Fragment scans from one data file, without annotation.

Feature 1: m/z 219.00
strong (>30%): 43.0000 44.0000 46.0000 47.0000 48.0000 49.0000 51.0000 55.0000 82.0000 84.0000 86.0000 90.0000 92.0000 98.0000 116.0000 118.0000 125.0000 127.0000 129.0000 132.0000 133.0000 135.0000 137.0000 139.0000 160.0000 162.0000
medium (5-30%): 115.0000 169.0000

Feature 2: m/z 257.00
strong (>30%): 43.0000 44.0000 47.0000 48.0000 49.0000 50.0000 68.0000 81.0000 82.0000 83.0000 84.0000 86.0000 90.0000 92.0000 102.0000 118.0000 125.0000 127.0000 129.0000 133.0000 135.0000 137.0000 139.0000 160.0000 162.0000 164.0000
medium (5-30%): 170.0000 171.0000

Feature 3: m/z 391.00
strong (>30%): 43.0000 46.0000 58.0000 74.0000 76.0000 82.0000 86.0000 125.0000 133.0000 135.0000 139.0000 162.0000
medium (5-30%): 143.0000 152.0000 153.0000 154.0000 171.0000 179.0000 185.0000 186.0000 187.0000 197.0000 198.0000 199.0000 200.0000 214.0000 228.0000 229.0000

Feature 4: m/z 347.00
strong (>30%): 43.0000 44.0000 45.0000 46.0000 47.0000 49.0000 63.0000 68.0000 72.0000 74.0000 81.0000 82.0000 84.0000 86.0000 90.0000 91.0000 92.0000 99.0000 100.0000 104.0000 116.0000 118.0000 125.0000 127.0000 133.0000 135.0000 137.0000 144.0000

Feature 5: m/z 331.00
strong (>30%): 43.0000 44.0000 46.0000 47.0000 48.0000 49.0000 51.0000 68.0000 74.0000 81.0000 82.0000 83.0000 84.0000 86.0000 87.0000 90.0000 92.0000 118.0000 121.0000 125.0000 127.0000 132.0000 133.0000 135.0000 137.0000 139.0000 162.0000 213.0000

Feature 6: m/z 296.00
strong (>30%): 43.0000 44.0000 46.0000 48.0000 49.0000 82.0000 84.0000 86.0000 125.0000 133.0000 135.0000 137.0000 139.0000
medium (5-30%): 149.0000 150.0000 151.0000 152.0000 153.0000 154.0000 166.0000 167.0000 185.0000 186.0000 194.0000 195.0000 197.0000 227.0000 228.0000

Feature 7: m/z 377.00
strong (>30%): 43.0000 46.0000 48.0000 49.0000 51.0000 68.0000 71.0000 81.0000 82.0000 83.0000 84.0000 86.0000 90.0000 116.0000 118.0000 125.0000 127.0000 132.0000 133.0000 135.0000 137.0000 160.0000 162.0000 164.0000 166.0000 176.0000 299.0000
medium (5-30%): 270.0000

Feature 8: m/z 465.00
strong (>30%): 43.0000 44.0000 46.0000 48.0000 49.0000 50.0000 51.0000 55.0000 58.0000 62.0000 65.0000 81.0000 82.0000 84.0000 86.0000 90.0000 92.0000 100.0000 118.0000 125.0000 127.0000 132.0000 133.0000 134.0000 135.0000 136.0000 137.0000 162.0000

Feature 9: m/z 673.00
strong (>30%): 43.0000 44.0000 47.0000 49.0000 69.0000 74.0000 81.0000 82.0000 84.0000 86.0000 90.0000 112.0000 118.0000 119.0000 125.0000 127.0000 132.0000 133.0000 135.0000 137.0000 160.0000 162.0000 280.0000 284.0000 285.0000
medium (5-30%): 241.0000 255.0000 286.0000

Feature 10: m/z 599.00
strong (>30%): 43.0000 46.0000 47.0000 48.0000 49.0000 51.0000 71.0000 81.0000 82.0000 84.0000 90.0000 96.0000 118.0000 125.0000 127.0000 133.0000 135.0000 136.0000 137.0000 139.0000 160.0000 162.0000 176.0000 190.0000 191.0000 326.0000 327.0000 328.0000

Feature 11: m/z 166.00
strong (>30%): 45.0000 56.0000 57.0000 59.0000 85.0000 86.0000 87.0000 88.0000 103.0000 114.0000 115.0000 116.0000
medium (5-30%): 42.0000 55.0000 60.0000

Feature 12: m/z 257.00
strong (>30%): 43.0000 44.0000 47.0000 49.0000 63.0000 68.0000 74.0000 82.0000 84.0000 90.0000 116.0000 117.0000 119.0000 132.0000 133.0000 135.0000 137.0000
medium (5-30%): 85.0000 97.0000 98.0000 109.0000 115.0000 126.0000 127.0000 128.0000 129.0000 143.0000 158.0000

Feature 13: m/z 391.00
strong (>30%): 43.0000 44.0000 46.0000 48.0000 49.0000 51.0000 53.0000 58.0000 69.0000 70.0000 77.0000 81.0000 82.0000 84.0000 86.0000 98.0000 102.0000 103.0000 104.0000 112.0000 115.0000 116.0000 119.0000 132.0000 134.0000 144.0000 145.0000 163.0000

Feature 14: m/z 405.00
strong (>30%): 43.0000 46.0000 49.0000 81.0000 82.0000 84.0000 88.0000 96.0000 118.0000 125.0000 133.0000 135.0000 137.0000 139.0000 160.0000 162.0000 176.0000 192.0000 248.0000 323.0000 325.0000 354.0000 355.0000
medium (5-30%): 284.0000 297.0000 298.0000 311.0000 312.0000

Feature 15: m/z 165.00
strong (>30%): 43.0000 45.0000 56.0000 80.0000 87.0000 88.0000 89.0000 102.0000 103.0000 104.0000 114.0000 115.0000
medium (5-30%): 42.0000 44.0000 50.0000 52.0000 55.0000 59.0000

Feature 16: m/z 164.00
strong (>30%): 41.0000 42.0000 43.0000 55.0000 56.0000 57.0000 59.0000 67.0000 69.0000 70.0000 71.0000 72.0000 74.0000 75.0000 83.0000 84.0000 87.0000 88.0000 94.0000 95.0000 97.0000 99.0000 101.0000 102.0000 103.0000 111.0000 113.0000 114.0000

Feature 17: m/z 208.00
strong (>30%): 55.0000 56.0000 57.0000 68.0000 69.0000 70.0000 71.0000 73.0000 87.0000 88.0000 89.0000 96.0000 97.0000 98.0000 101.0000 102.0000 111.0000 113.0000 115.0000 117.0000 125.0000 126.0000 128.0000 129.0000 154.0000 156.0000 157.0000 158.0000

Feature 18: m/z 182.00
strong (>30%): 64.0000 65.0000
medium (5-30%): 76.0000 77.0000 79.0000 89.0000 101.0000 102.0000 103.0000 128.0000 129.0000 130.0000 131.0000 132.0000
weak (<5%): 51.0000 75.0000

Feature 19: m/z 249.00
strong (>30%): 70.0000 82.0000 83.0000 84.0000 87.0000 95.0000 109.0000 110.0000 111.0000 112.0000 115.0000 121.0000 123.0000 128.0000 129.0000 138.0000 139.0000 140.0000 143.0000 144.0000 155.0000 156.0000 166.0000 167.0000 170.0000 171.0000 172.0000 199.0000

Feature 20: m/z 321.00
strong (>30%): 85.0000 111.0000 123.0000 125.0000 135.0000 137.0000 139.0000 143.0000 144.0000 149.0000 157.0000 158.0000 171.0000 172.0000 185.0000 186.0000 199.0000 200.0000 205.0000 213.0000 221.0000 223.0000 227.0000 228.0000 239.0000 241.0000 270.0000 271.0000
